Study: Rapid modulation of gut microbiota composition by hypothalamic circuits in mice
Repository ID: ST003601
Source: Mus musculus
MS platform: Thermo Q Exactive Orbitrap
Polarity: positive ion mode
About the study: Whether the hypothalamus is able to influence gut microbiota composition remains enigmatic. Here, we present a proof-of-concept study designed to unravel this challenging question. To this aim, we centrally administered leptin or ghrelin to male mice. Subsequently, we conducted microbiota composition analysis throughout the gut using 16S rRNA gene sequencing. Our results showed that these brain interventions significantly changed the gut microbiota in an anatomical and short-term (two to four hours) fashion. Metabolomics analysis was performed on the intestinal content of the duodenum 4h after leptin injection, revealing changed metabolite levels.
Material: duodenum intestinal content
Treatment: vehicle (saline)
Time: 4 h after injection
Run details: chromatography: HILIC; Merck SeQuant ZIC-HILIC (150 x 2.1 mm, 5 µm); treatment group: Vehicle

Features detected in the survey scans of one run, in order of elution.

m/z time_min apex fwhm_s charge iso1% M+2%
325.212 2.85 8.5e5 16 - - -
189.123 2.85 7.5e5 16 - - -
201.123 2.85 3.8e5 13 - - -
659.339 2.85 3.7e5 13 - - -
212.092 2.85 2.9e5 23 - - -
462.233 2.85 2.7e5 13 - - -
316.186 2.85 2.6e5 16 - - -
228.086 2.85 2.4e5 13 - - -
718.537 2.85 1.8e5 23 1 48 -
518.282 2.85 1.4e5 13 - - -
175.107 2.85 1.3e5 13 - - -
627.369 2.85 1.2e5 13 - - -
166.050 2.85 8.9e4 13 - - -
415.218 2.85 7.9e4 13 - - -
494.257 2.85 7.3e4 20 - - -
139.087 2.85 6.3e4 170 - - -
203.139 2.85 5.8e4 101 - - -
330.202 2.91 1.0e6 13 - - -
290.116 2.91 8.5e5 13 - - -
326.134 2.91 7.6e5 13 - - -
145.032 2.91 5.8e5 13 - - -
163.058 2.91 5.7e5 13 - - -
162.065 2.91 4.9e5 13 - - -
162.051 2.91 4.8e5 13 - - -
382.440 2.91 4.0e5 13 1 26 -
162.064 2.91 3.3e5 16 - - -
347.138 2.91 3.1e5 13 - - -
675.334 2.91 2.6e5 16 1 42 -
165.057 2.91 2.4e5 13 - - -
431.232 2.91 2.2e5 13 - - -
661.355 2.91 2.1e5 13 - - -
116.053 2.91 2.0e5 13 - - -
165.062 2.91 1.9e5 13 - - -
203.102 2.91 1.9e5 13 - - -
114.037 2.91 1.9e5 13 - - -
162.002 2.91 1.8e5 13 - - -
163.055 2.91 1.7e5 16 - - -
122.027 2.91 1.6e5 16 - - -
162.113 2.91 1.5e5 13 - - -
430.229 2.91 7.0e4 16 - - -
122.060 2.91 5.2e4 16 - - -
420.222 2.91 5.1e4 36 - - -
482.293 2.96 8.0e5 20 1 31 -
83.058 2.96 3.8e5 23 - - -
428.250 2.96 3.6e5 20 1 23 -
371.192 2.96 2.3e5 16 - - -
151.075 2.96 9.8e4 13 - - -
448.253 2.96 9.3e4 20 - - -
513.335 2.96 6.3e4 23 - - -
84.081 3.01 1.6e6 20 - - -
326.378 3.01 1.1e6 13 - - -
100.076 3.01 1.0e6 39 - - -
272.160 3.01 8.0e5 13 1 12 -
233.113 3.01 6.7e5 13 - - -
210.149 3.01 4.4e5 13 1 14 -
343.197 3.01 3.8e5 16 1 15 -
406.170 3.01 3.1e5 13 - - -
334.176 3.01 2.7e5 10 - - -
120.065 3.01 2.3e5 29 - - -
460.218 3.01 2.0e5 13 - - -
448.217 3.01 2.0e5 16 - - -
666.384 3.01 1.7e5 13 - - -
108.081 3.01 1.1e5 23 - - -
317.189 3.01 8.0e4 26 - - -
504.279 3.01 6.8e4 16 - - -
774.563 3.01 5.4e4 13 - - -
81.064 3.01 4.8e4 98 - - -
83.073 3.01 4.3e4 36 - - -
81.048 3.01 4.2e4 26 - - -
166.097 3.01 4.0e4 32 - - -
251.185 3.01 3.4e4 26 - - -
215.102 3.07 7.8e5 20 1 9 -
170.117 3.07 6.7e5 42 - - -
360.362 3.07 4.7e5 13 - - -
738.362 3.07 3.4e5 13 - - -
198.076 3.07 3.0e5 16 - - -
286.176 3.07 2.2e5 16 - - -
458.260 3.07 1.8e5 13 - - -
444.245 3.07 1.6e5 13 - - -
375.129 3.07 1.2e5 23 - - -
335.180 3.07 1.1e5 16 - - -
81.047 3.07 1.1e5 52 - - -
520.275 3.07 6.4e4 13 - - -
112.076 3.07 5.7e4 23 - - -
212.139 3.07 4.4e4 42 - - -
172.097 3.07 4.4e4 16 - - -
102.091 3.12 6.7e5 23 - - -
84.057 3.12 6.6e5 13 - - -
330.300 3.12 1.1e5 16 - - -
91.052 3.12 1.0e5 16 - - -
373.208 3.12 7.1e4 33 - - -
377.324 3.12 5.4e4 111 - - -
496.308 3.18 4.3e5 23 1 31 -
616.330 3.18 2.3e5 16 1 27 -
452.249 3.18 2.3e5 13 - - -
633.356 3.18 1.8e5 13 - - -
157.097 3.18 1.4e5 23 - - -
375.187 3.23 9.4e5 13 1 15 -
314.180 3.23 3.1e5 13 - - -
288.155 3.23 1.7e5 16 - - -
510.328 3.23 1.7e5 13 - - -
174.124 3.23 1.6e5 13 - - -
180.088 3.23 1.0e5 19 - - -
303.171 3.23 8.1e4 16 - - -
208.119 3.23 3.9e4 36 - - -
496.272 3.29 1.5e6 33 1 29 5
514.283 3.29 1.5e6 29 1 31 3
74.096 3.29 7.6e5 19 - - -
61.043 3.29 4.1e5 10 - - -
240.069 3.29 3.6e5 13 - - -
304.150 3.29 3.4e5 16 - - -
152.071 3.29 1.3e5 16 - - -
286.139 3.29 1.2e5 23 - - -
154.123 3.29 8.2e4 13 - - -
235.169 3.29 8.0e4 13 - - -
121.065 3.29 7.9e4 33 - - -
225.123 3.29 5.1e4 29 - - -
227.102 3.29 4.2e4 62 - - -
132.826 3.29 4.1e4 19 - - -
165.102 3.29 3.9e4 71 - - -
61.042 3.34 1.0e6 13 - - -
574.315 3.34 5.6e5 13 1 29 -
72.081 3.34 4.0e5 88 - - -
103.063 3.34 3.2e5 13 - - -
92.002 3.34 2.0e5 16 - - -
560.336 3.34 1.6e5 29 - - -
464.248 3.34 1.2e5 16 - - -
442.367 3.34 1.1e5 16 - - -
698.353 3.34 9.3e4 36 1 31 -
884.532 3.34 6.8e4 19 - - -
325.227 3.39 1.6e6 19 - - -
370.368 3.39 1.2e6 10 - - -
224.083 3.39 7.1e5 10 - - -
369.355 3.39 5.3e5 19 - - -
340.321 3.39 3.5e5 10 - - -
226.080 3.39 2.0e5 10 - - -
320.294 3.39 1.3e5 13 - - -
401.203 3.39 1.0e5 13 - - -
171.121 3.39 8.8e4 39 - - -
357.355 3.39 7.8e4 29 - - -
537.299 3.39 6.4e4 23 - - -
397.244 3.39 6.1e4 26 - - -
145.108 3.39 4.5e4 131 - - -
226.165 3.39 3.8e4 62 - - -
320.127 3.45 5.3e5 16 1 11 -
367.238 3.45 1.1e5 16 - - -
256.263 3.45 7.2e4 16 - - -
193.170 3.45 6.1e4 36 - - -
423.198 3.50 1.2e6 13 1 19 9
486.233 3.50 9.1e5 13 1 24 -
190.071 3.50 6.6e5 13 - - -
104.053 3.50 4.8e5 16 - - -
240.036 3.50 4.2e5 16 - - -
529.294 3.50 4.1e5 13 1 27 -
130.050 3.50 3.1e5 20 - - -
480.278 3.50 2.8e5 13 - - -
498.289 3.50 2.3e5 16 - - -
283.103 3.50 2.2e5 13 - - -
714.506 3.50 2.0e5 23 1 32 -
357.213 3.50 1.9e5 19 - - -
83.040 3.50 1.6e5 29 - - -
314.305 3.50 1.3e5 13 - - -
431.250 3.50 1.1e5 13 - - -
176.038 3.50 9.8e4 20 - - -
239.113 3.50 9.1e4 13 - - -
321.165 3.50 8.8e4 13 - - -
232.181 3.50 8.4e4 29 - - -
356.316 3.50 6.8e4 13 - - -
244.129 3.50 6.6e4 16 - - -
550.341 3.50 6.4e4 13 - - -
134.027 3.50 5.7e4 23 - - -
247.129 3.50 5.5e4 32 - - -
386.362 3.50 5.4e4 29 - - -
171.076 3.50 4.8e4 62 - - -
272.124 3.55 1.0e6 13 1 11 -
126.066 3.55 5.4e5 13 - - -
180.138 3.55 4.5e5 16 - - -
240.159 3.55 3.3e5 13 - - -
148.060 3.55 2.0e5 13 - - -
395.167 3.55 1.9e5 13 - - -
656.397 3.55 1.8e5 13 1 47 -
228.232 3.55 9.8e4 13 - - -
400.378 3.55 9.7e4 20 - - -
742.537 3.55 7.3e4 23 - - -
336.253 3.55 6.6e4 13 - - -
716.521 3.55 6.3e4 29 - - -
413.239 3.55 4.3e4 16 - - -
269.107 3.55 4.1e4 68 - - -
130.086 3.61 1.3e6 23 - - -
428.388 3.61 1.3e6 16 1 32 -
228.268 3.61 7.9e5 13 1 16 -
358.331 3.61 4.5e5 20 1 23 -
83.058 3.61 3.7e5 26 - - -
140.071 3.61 3.7e5 16 - - -
353.083 3.61 2.9e5 16 - - -
240.123 3.61 1.5e5 13 - - -
486.292 3.61 1.4e5 16 - - -
588.298 3.61 6.9e4 13 - - -
95.057 3.61 4.5e4 49 - - -
141.113 3.61 4.3e4 36 - - -
